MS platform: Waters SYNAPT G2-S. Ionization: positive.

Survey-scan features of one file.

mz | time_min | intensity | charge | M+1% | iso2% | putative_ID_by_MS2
166.0861 | 1.92 | 2.1e4 | - | - | - |
170.0600 | 1.92 | 1.3e4 | 1 | 11 | - |
159.0917 | 1.92 | 6.0e3 | - | - | - | C10H11N2+
143.0726 | 1.92 | 5.9e3 | - | - | - |
142.0649 | 1.92 | 4.5e3 | - | - | - |
132.0806 | 1.92 | 4.5e3 | - | - | - |
173.0789 | 1.92 | 3.6e3 | - | - | - |
117.0571 | 1.92 | 3.4e3 | - | - | - |
261.1301 | 1.98 | 2.4e4 | - | - | - |
217.1041 | 1.98 | 1.5e4 | - | - | - |
189.0431 | 1.98 | 5.3e3 | - | - | - |
339.0537 | 1.98 | 3.4e3 | - | - | - |
201.0762 | 2.12 | 4.8e3 | - | - | - |
227.0885 | 2.18 | 2.1e4 | - | - | - |
225.1094 | 2.18 | 4.5e3 | - | - | - |
407.1871 | 2.26 | 5.9e3 | - | - | - |
488.2027 | 2.40 | 4.2e3 | - | - | - |
215.1250 | 2.46 | 6.7e3 | - | - | - |
123.0803 | 2.60 | 3.1e3 | - | - | - |
209.0780 | 2.79 | 4.8e4 | - | - | - |
241.1045 | 3.07 | 2.3e4 | - | - | - |
255.1194 | 3.20 | 5.4e3 | - | - | - |
499.1885 | 3.40 | 4.1e3 | - | - | - |
241.1044 | 3.45 | 8.0e4 | - | - | - |
239.0884 | 3.45 | 4.1e3 | - | - | - |
273.1665 | 3.53 | 4.1e3 | - | - | - |
188.0703 | 3.53 | 3.6e3 | - | - | - |
229.1406 | 3.59 | 3.4e3 | - | - | - |
113.9637 | 3.86 | 7.2e3 | - | - | - |
185.1148 | 4.19 | 4.8e3 | - | - | - |
268.9098 | 4.27 | 5.8e3 | - | - | - |
549.1816 | 4.27 | 5.2e3 | - | - | - |
551.1803 | 4.27 | 3.4e3 | - | - | - |
179.0637 | 4.33 | 2.9e4 | - | - | - |
215.1275 | 4.39 | 1.1e4 | - | - | - |
313.1612 | 4.39 | 1.0e4 | - | - | - |
256.1232 | 4.39 | 4.5e3 | - | - | - |
171.1014 | 4.47 | 6.0e3 | - | - | - |
140.0679 | 4.47 | 4.0e3 | 1 | 5 | - |
413.2644 | 4.47 | 3.1e3 | 1 | 21 | - |
255.1197 | 4.60 | 3.5e4 | - | - | - |
313.1610 | 4.80 | 7.3e3 | - | - | - |
190.9329 | 5.07 | 7.1e3 | - | - | - |
755.3663 | 5.40 | 9.5e3 | - | - | - |
755.1141 | 5.40 | 6.6e3 | 2 | 134 | - |
137.9875 | 5.46 | 7.0e3 | 1 | 9 | - |
755.8669 | 5.46 | 3.8e3 | - | - | - |
195.9117 | 5.54 | 6.9e3 | 1 | 8 | 6 |
139.9878 | 6.07 | 3.7e3 | - | - | - |
842.2445 | 6.21 | 3.1e4 | - | - | - |
842.0446 | 6.21 | 2.6e4 | - | - | - |
841.6537 | 6.28 | 3.9e4 | - | - | - |
805.5710 | 6.28 | 3.7e4 | - | - | - |
841.7652 | 6.28 | 2.1e4 | - | - | - |
848.0565 | 6.28 | 1.4e4 | - | - | - |
831.3720 | 6.28 | 1.1e4 | - | - | - |
748.3853 | 6.28 | 9.3e3 | - | - | - |
849.7773 | 6.28 | 9.3e3 | - | - | - |
847.6462 | 6.28 | 9.0e3 | - | - | - |
798.3071 | 6.28 | 6.5e3 | - | - | - |
778.1974 | 6.28 | 6.2e3 | - | - | - |
826.3752 | 6.28 | 5.5e3 | - | - | - |
759.1937 | 6.36 | 1.5e4 | - | - | - |
798.8309 | 6.36 | 8.8e3 | - | - | - |
803.4052 | 6.36 | 7.6e3 | - | - | - |
847.5054 | 6.36 | 4.0e3 | - | - | - |
848.9141 | 6.36 | 3.6e3 | - | - | - |
838.9095 | 6.42 | 1.9e4 | - | - | - |
832.4791 | 6.42 | 5.9e3 | - | - | - |
847.6010 | 6.42 | 4.9e3 | - | - | - |
794.4040 | 6.42 | 4.1e3 | - | - | - |
840.4306 | 6.51 | 6.9e3 | - | - | - |
848.4946 | 6.65 | 3.0e4 | 1 | 22 | - |
848.5482 | 6.65 | 2.9e4 | - | - | - |
847.9746 | 6.65 | 2.1e4 | 3 | 89 | - |
847.8019 | 6.65 | 1.9e4 | - | - | - |
801.3167 | 6.65 | 1.5e4 | - | - | - |
838.9418 | 6.65 | 1.2e4 | - | - | - |
824.4195 | 6.65 | 1.2e4 | - | - | - |
838.1407 | 6.65 | 9.0e3 | - | - | - |
848.2863 | 6.65 | 8.5e3 | - | - | - |
847.5196 | 6.65 | 8.5e3 | 1 | 61 | - |
847.5827 | 6.65 | 7.8e3 | 3 | 237 | - |
822.5850 | 6.65 | 7.1e3 | - | - | - |
800.1474 | 6.65 | 6.7e3 | - | - | - |
846.9382 | 6.65 | 6.7e3 | 3 | 151 | - |
847.2313 | 6.65 | 6.4e3 | - | - | - |
814.4082 | 6.65 | 5.4e3 | - | - | - |
846.0986 | 6.65 | 4.8e3 | - | - | - |
846.2466 | 6.65 | 4.7e3 | - | - | - |
825.8227 | 6.65 | 4.6e3 | - | - | - |
813.7084 | 6.65 | 4.5e3 | - | - | - |
843.6098 | 6.65 | 4.5e3 | - | - | - |
822.9444 | 6.71 | 2.0e4 | - | - | - |
799.5817 | 6.71 | 1.9e4 | - | - | - |
822.9834 | 6.71 | 1.9e4 | - | - | - |
847.8297 | 6.71 | 1.8e4 | 1 | 24 | - |
847.9550 | 6.71 | 1.8e4 | 2 | 117 | - |
848.0418 | 6.71 | 1.5e4 | - | - | - |
848.1101 | 6.71 | 1.5e4 | 3 | 105 | - |
847.8785 | 6.71 | 1.4e4 | 2 | 78 | - |
847.7516 | 6.71 | 1.3e4 | 3 | 120 | - |
823.1248 | 6.71 | 1.3e4 | - | - | - |
823.2100 | 6.71 | 1.2e4 | - | - | - |
823.0307 | 6.71 | 1.2e4 | - | - | - |
849.0816 | 6.71 | 1.1e4 | 3 | 82 | - |
823.1868 | 6.71 | 1.0e4 | - | - | - |
848.2645 | 6.71 | 1.0e4 | - | - | - |
848.6898 | 6.71 | 9.6e3 | - | - | - |
826.0069 | 6.71 | 9.1e3 | - | - | - |
822.9606 | 6.71 | 9.0e3 | 3 | 92 | - |
800.2368 | 6.71 | 9.0e3 | - | - | - |
846.8790 | 6.71 | 8.5e3 | - | - | - |
822.8077 | 6.71 | 8.1e3 | 2 | 103 | - |
801.2689 | 6.71 | 8.1e3 | - | - | - |
799.3139 | 6.71 | 7.9e3 | - | - | - |
847.4619 | 6.71 | 7.3e3 | - | - | - |
846.7604 | 6.71 | 6.9e3 | - | - | - |
846.9074 | 6.71 | 6.7e3 | - | - | - |
848.5990 | 6.71 | 5.8e3 | 3 | 107 | - |
823.2646 | 6.71 | 5.8e3 | - | - | - |
847.4423 | 6.71 | 5.7e3 | - | - | - |
777.5439 | 6.71 | 4.5e3 | - | - | - |
824.1610 | 6.71 | 3.9e3 | - | - | - |
846.7928 | 6.71 | 3.9e3 | - | - | - |
847.6603 | 6.71 | 3.7e3 | - | - | - |
827.6422 | 6.78 | 1.6e4 | - | - | - |
846.9801 | 6.78 | 9.0e3 | 2 | 134 | - |
848.6353 | 6.78 | 7.5e3 | 2 | 111 | - |
844.5352 | 6.78 | 5.4e3 | - | - | - |
830.2429 | 6.78 | 4.3e3 | - | - | - |
824.0595 | 6.78 | 3.6e3 | - | - | - |
825.2313 | 6.78 | 3.5e3 | - | - | - |
827.7507 | 6.86 | 4.1e3 | - | - | - |
261.1090 | 7.15 | 1.1e4 | - | - | - |
337.2509 | 7.27 | 5.3e3 | - | - | - |
848.3412 | 7.27 | 3.1e3 | - | - | - |
506.3016 | 7.35 | 8.0e3 | - | - | - |
484.2905 | 7.35 | 7.8e3 | - | - | - |
440.2644 | 7.35 | 7.2e3 | - | - | - |
288.2888 | 7.41 | 7.0e4 | - | - | - |
462.2656 | 7.41 | 2.5e4 | 1 | 29 | - |
480.2753 | 7.41 | 9.5e3 | 1 | 37 | - |
538.2777 | 7.41 | 8.9e3 | 1 | 31 | - |
560.2599 | 7.41 | 4.9e3 | - | - | - |
554.2440 | 7.41 | 3.9e3 | - | - | - |
601.3635 | 7.49 | 9.3e3 | - | - | - |
557.8383 | 7.49 | 6.8e3 | - | - | - |
623.3745 | 7.49 | 5.6e3 | 2 | 65 | - |
579.8488 | 7.49 | 5.4e3 | - | - | - |
498.2857 | 7.49 | 3.8e3 | - | - | - |
799.5121 | 7.49 | 3.5e3 | - | - | - |
608.3688 | 7.63 | 1.3e4 | - | - | - |
630.3825 | 7.63 | 9.5e3 | - | - | - |
652.8983 | 7.63 | 5.7e3 | - | - | - |
229.1422 | 7.75 | 8.1e3 | - | - | - |
616.1725 | 7.75 | 5.3e3 | 1 | 36 | - |
513.3106 | 7.84 | 6.2e3 | - | - | - |
630.3826 | 7.90 | 9.6e3 | - | - | - |
447.2717 | 7.90 | 6.7e3 | - | - | - |
827.5291 | 7.90 | 3.2e3 | - | - | - |
542.3304 | 7.98 | 2.2e4 | 2 | 55 | - |
491.2914 | 7.98 | 7.5e3 | - | - | - |
652.3961 | 7.98 | 7.2e3 | - | - | - |
115.9639 | 7.98 | 3.3e3 | - | - | - |
769.4715 | 7.98 | 3.2e3 | - | - | - |
476.2924 | 8.04 | 2.5e4 | 2 | 50 | - |
498.3050 | 8.04 | 2.3e4 | 2 | 55 | - |
659.4039 | 8.04 | 2.2e4 | 2 | 69 | - |
520.8199 | 8.04 | 1.1e4 | - | - | - |
461.9408 | 8.04 | 7.4e3 | 3 | 100 | - |
476.6166 | 8.04 | 7.4e3 | 3 | 71 | - |
447.2640 | 8.04 | 7.3e3 | - | - | - |
506.2975 | 8.04 | 6.2e3 | - | - | - |
656.9252 | 8.04 | 5.6e3 | - | - | - |
623.3749 | 8.04 | 5.4e3 | - | - | - |
678.9389 | 8.04 | 4.4e3 | 2 | 72 | - |
593.3625 | 8.12 | 4.6e4 | 2 | 55 | - |
615.3779 | 8.12 | 3.6e4 | 2 | 57 | - |
637.3898 | 8.12 | 2.6e4 | 2 | 58 | - |
510.6385 | 8.12 | 1.6e4 | 3 | 64 | - |
525.3130 | 8.12 | 1.2e4 | 3 | 65 | - |
539.9864 | 8.12 | 1.0e4 | 3 | 79 | - |
612.9003 | 8.12 | 7.8e3 | 2 | 65 | - |
554.9998 | 8.12 | 6.5e3 | - | - | - |
634.9119 | 8.12 | 5.4e3 | - | - | - |
582.3738 | 8.12 | 5.2e3 | - | - | - |
776.9804 | 8.12 | 4.7e3 | - | - | - |
618.0377 | 8.12 | 4.7e3 | 3 | 114 | - |
549.3368 | 8.18 | 5.7e4 | 2 | 53 | - |
527.3265 | 8.18 | 5.7e4 | 2 | 55 | - |
571.3522 | 8.18 | 4.8e4 | 2 | 58 | - |
688.4246 | 8.18 | 3.8e4 | 2 | 72 | - |
710.4379 | 8.18 | 2.7e4 | 2 | 69 | - |
481.2884 | 8.18 | 2.1e4 | 3 | 71 | - |
466.6133 | 8.18 | 2.0e4 | 3 | 71 | - |
495.9630 | 8.18 | 1.5e4 | 3 | 67 | - |
732.4504 | 8.18 | 1.4e4 | 2 | 79 | - |
588.6869 | 8.18 | 9.5e3 | - | - | - |
603.3602 | 8.18 | 8.0e3 | 3 | 94 | - |
